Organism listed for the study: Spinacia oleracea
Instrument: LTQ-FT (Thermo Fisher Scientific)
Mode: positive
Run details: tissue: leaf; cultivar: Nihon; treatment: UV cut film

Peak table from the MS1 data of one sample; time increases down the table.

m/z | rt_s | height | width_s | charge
420.187 | 1161 | 2.7e4 | 8 | -
612.209 | 1161 | 8.4e3 | 27 | -
236.184 | 1163 | 2.1e4 | 27 | -
338.181 | 1163 | 1.9e4 | 8 | -
691.074 | 1163 | 1.4e4 | 13 | -
610.213 | 1163 | 1.1e4 | 26 | -
695.278 | 1165 | 2.7e4 | 8 | -
712.304 | 1165 | 2.0e4 | 8 | -
374.145 | 1165 | 1.6e4 | 8 | -
425.202 | 1165 | 1.6e4 | 8 | -
308.001 | 1165 | 9.1e3 | 26 | -
266.233 | 1165 | 8.5e3 | 51 | -
1024.716 | 1169 | 2.8e4 | 8 | -
1025.049 | 1169 | 2.2e4 | 8 | -
458.166 | 1171 | 2.3e4 | 9 | -
1123.682 | 1171 | 1.1e4 | 22 | -
665.975 | 1172 | 2.5e4 | 7 | -
1007.046 | 1172 | 1.5e4 | 11 | 3
670.367 | 1172 | 1.3e4 | 9 | -
439.182 | 1174 | 3.0e4 | 7 | -
302.124 | 1174 | 2.6e4 | 9 | -
456.208 | 1174 | 2.1e4 | 7 | -
666.249 | 1174 | 1.6e4 | 9 | -
813.636 | 1174 | 1.3e4 | 12 | -
666.340 | 1174 | 1.0e4 | 12 | -
339.093 | 1174 | 1.0e4 | 7 | -
610.729 | 1174 | 9.5e3 | 7 | -
280.082 | 1174 | 8.4e3 | 7 | -
732.573 | 1176 | 2.2e4 | 11 | -
665.885 | 1176 | 1.8e4 | 14 | -
609.218 | 1176 | 1.7e4 | 11 | -
732.373 | 1176 | 1.5e4 | 11 | 2
915.589 | 1176 | 1.4e4 | 11 | -
610.644 | 1176 | 1.4e4 | 13 | -
813.749 | 1176 | 1.0e4 | 11 | 3
666.157 | 1176 | 1.0e4 | 16 | -
469.354 | 1176 | 9.9e3 | 24 | -
995.373 | 1176 | 8.9e3 | 7 | -
500.852 | 1178 | 2.1e4 | 7 | -
732.474 | 1178 | 1.7e4 | 14 | -
732.672 | 1178 | 1.6e4 | 9 | -
552.852 | 1178 | 1.5e4 | 18 | -
614.293 | 1178 | 1.2e4 | 9 | -
732.271 | 1178 | 9.4e3 | 9 | -
660.169 | 1179 | 1.8e4 | 7 | -
1105.663 | 1179 | 1.7e4 | 13 | -
1025.388 | 1179 | 1.4e4 | 7 | -
610.478 | 1179 | 1.2e4 | 11 | -
381.036 | 1179 | 1.0e4 | 34 | -
915.465 | 1179 | 9.1e3 | 16 | -
368.573 | 1179 | 8.8e3 | 18 | -
486.219 | 1181 | 2.5e4 | 5 | -
819.221 | 1181 | 2.2e4 | 7 | -
502.601 | 1181 | 1.7e4 | 9 | -
394.899 | 1181 | 1.6e4 | 13 | -
269.802 | 1181 | 1.3e4 | 20 | -
1025.721 | 1181 | 1.2e4 | 7 | -
792.001 | 1181 | 1.0e4 | 7 | -
789.771 | 1183 | 2.4e4 | 16 | -
921.389 | 1183 | 1.9e4 | 11 | -
1445.042 | 1185 | 2.4e4 | 6 | -
813.857 | 1185 | 1.8e4 | 22 | -
394.878 | 1187 | 2.6e4 | 13 | -
982.616 | 1187 | 2.4e4 | 7 | -
609.042 | 1187 | 2.1e4 | 17 | -
982.950 | 1187 | 2.1e4 | 9 | -
394.884 | 1187 | 1.9e4 | 39 | -
988.044 | 1187 | 1.9e4 | 7 | 3
425.262 | 1187 | 1.6e4 | 17 | -
368.557 | 1187 | 1.5e4 | 5 | -
460.681 | 1187 | 1.4e4 | 7 | -
309.998 | 1187 | 1.2e4 | 27 | -
345.525 | 1187 | 1.0e4 | 26 | -
327.690 | 1187 | 9.7e3 | 18 | -
552.841 | 1189 | 3.1e4 | 29 | -
790.159 | 1189 | 2.6e4 | 7 | -
394.890 | 1189 | 2.6e4 | 29 | -
502.583 | 1189 | 2.3e4 | 36 | -
368.563 | 1189 | 1.9e4 | 22 | -
460.703 | 1189 | 1.9e4 | 25 | -
1227.430 | 1189 | 1.5e4 | 7 | -
609.134 | 1189 | 1.4e4 | 21 | -
394.872 | 1189 | 1.4e4 | 18 | -
989.370 | 1189 | 1.1e4 | 7 | -
345.529 | 1189 | 1.1e4 | 29 | -
812.420 | 1189 | 1.0e4 | 89 | -
811.194 | 1189 | 9.3e3 | 11 | -
610.813 | 1189 | 8.2e3 | 22 | -
552.813 | 1190 | 2.9e4 | 7 | -
502.559 | 1190 | 2.1e4 | 11 | -
691.001 | 1190 | 1.9e4 | 11 | -
669.846 | 1190 | 1.6e4 | 21 | -
669.646 | 1190 | 1.4e4 | 17 | -
327.696 | 1190 | 8.1e3 | 30 | -
460.692 | 1192 | 2.9e4 | 13 | -
368.553 | 1192 | 2.6e4 | 19 | -
1000.621 | 1192 | 2.2e4 | 6 | 3
743.938 | 1192 | 1.7e4 | 9 | 3
836.927 | 1192 | 1.6e4 | 13 | -
325.198 | 1192 | 1.2e4 | 19 | -
327.692 | 1192 | 1.1e4 | 13 | -
1006.048 | 1194 | 2.7e4 | 7 | 3
669.746 | 1194 | 2.6e4 | 13 | -
609.224 | 1194 | 2.1e4 | 15 | -
359.736 | 1194 | 1.9e4 | 33 | -
514.746 | 1194 | 1.6e4 | 12 | -
269.804 | 1194 | 1.6e4 | 17 | -
179.870 | 1194 | 1.6e4 | 17 | -
608.860 | 1194 | 1.6e4 | 15 | -
269.799 | 1194 | 1.5e4 | 15 | -
215.842 | 1194 | 1.5e4 | 20 | -
359.729 | 1194 | 1.3e4 | 9 | -
744.050 | 1194 | 1.2e4 | 23 | -
308.001 | 1194 | 1.2e4 | 13 | -
1059.421 | 1194 | 1.0e4 | 17 | -
1059.985 | 1194 | 9.6e3 | 9 | -
789.754 | 1196 | 2.5e4 | 17 | -
669.946 | 1196 | 2.4e4 | 8 | -
956.492 | 1196 | 1.9e4 | 8 | -
764.262 | 1196 | 1.6e4 | 10 | -
827.280 | 1196 | 1.2e4 | 10 | -
837.056 | 1196 | 1.2e4 | 16 | -
1059.852 | 1196 | 1.1e4 | 17 | -
552.833 | 1200 | 2.1e4 | 12 | -
460.697 | 1200 | 1.7e4 | 29 | -
623.210 | 1200 | 1.2e4 | 10 | -
541.282 | 1200 | 1.2e4 | 79 | -
795.301 | 1200 | 1.1e4 | 16 | -
716.171 | 1202 | 1.4e4 | 10 | -
650.974 | 1202 | 1.2e4 | 14 | -
551.854 | 1202 | 9.2e3 | 17 | -
602.698 | 1202 | 8.5e3 | 19 | -
688.654 | 1202 | 8.3e3 | 16 | -
971.001 | 1204 | 2.8e4 | 15 | -
707.002 | 1204 | 2.8e4 | 11 | 1
863.108 | 1204 | 2.5e4 | 15 | 3
598.003 | 1204 | 2.2e4 | 13 | -
374.145 | 1204 | 1.8e4 | 10 | -
863.890 | 1204 | 1.7e4 | 12 | -
1109.998 | 1204 | 1.3e4 | 12 | -
649.168 | 1204 | 1.1e4 | 12 | -
1109.571 | 1204 | 9.7e3 | 11 | -
715.872 | 1204 | 7.8e3 | 12 | -
862.998 | 1206 | 2.1e4 | 13 | 3
598.154 | 1206 | 2.0e4 | 13 | -
777.600 | 1206 | 1.9e4 | 11 | 1
502.588 | 1206 | 1.7e4 | 12 | -
739.012 | 1206 | 1.5e4 | 8 | -
706.182 | 1206 | 1.3e4 | 10 | -
812.712 | 1206 | 1.3e4 | 8 | -
970.875 | 1206 | 1.2e4 | 25 | 2
812.611 | 1206 | 1.2e4 | 13 | -
602.574 | 1206 | 1.1e4 | 10 | -
337.689 | 1206 | 1.1e4 | 13 | -
777.700 | 1206 | 1.1e4 | 12 | -
971.619 | 1206 | 1.0e4 | 14 | -
249.206 | 1206 | 8.9e3 | 23 | -
764.828 | 1206 | 8.4e3 | 13 | -
860.307 | 1206 | 7.9e3 | 11 | -
597.924 | 1208 | 2.5e4 | 8 | -
738.920 | 1208 | 1.8e4 | 11 | -
647.415 | 1208 | 1.6e4 | 11 | -
1109.711 | 1208 | 1.5e4 | 11 | -
1109.853 | 1208 | 1.2e4 | 19 | -
739.193 | 1208 | 1.1e4 | 24 | -
812.910 | 1208 | 9.1e3 | 15 | -
776.799 | 1210 | 2.2e4 | 21 | -
598.079 | 1210 | 2.2e4 | 17 | -
971.121 | 1210 | 1.9e4 | 17 | -
707.091 | 1210 | 1.5e4 | 15 | 1
648.169 | 1210 | 1.3e4 | 13 | -
598.309 | 1210 | 1.1e4 | 14 | -
597.769 | 1210 | 1.1e4 | 13 | -
739.285 | 1210 | 8.7e3 | 11 | -
863.778 | 1212 | 3.1e4 | 9 | -
706.273 | 1212 | 2.5e4 | 17 | -
776.698 | 1212 | 1.9e4 | 11 | -
970.746 | 1212 | 1.5e4 | 15 | -
598.234 | 1212 | 1.5e4 | 15 | -
971.501 | 1212 | 1.5e4 | 13 | -
641.220 | 1213 | 2.0e4 | 9 | -
614.242 | 1213 | 1.4e4 | 17 | -
921.361 | 1213 | 1.3e4 | 13 | -
580.261 | 1215 | 3.0e4 | 7 | -
1139.657 | 1215 | 1.2e4 | 46 | 1
1171.512 | 1215 | 9.4e3 | 7 | -
691.030 | 1217 | 2.3e4 | 9 | -
1123.683 | 1217 | 2.2e4 | 42 | -
789.742 | 1217 | 1.9e4 | 22 | -
1105.620 | 1217 | 1.5e4 | 20 | -
469.354 | 1217 | 1.1e4 | 46 | -
802.520 | 1217 | 8.9e3 | 15 | -
647.919 | 1219 | 1.8e4 | 7 | -
982.698 | 1219 | 1.6e4 | 7 | 1
551.353 | 1219 | 1.0e4 | 112 | 2
519.245 | 1221 | 3.1e4 | 7 | -
536.271 | 1221 | 2.5e4 | 7 | -
350.117 | 1221 | 2.3e4 | 32 | -
649.977 | 1221 | 2.2e4 | 18 | -
549.827 | 1221 | 1.6e4 | 11 | -
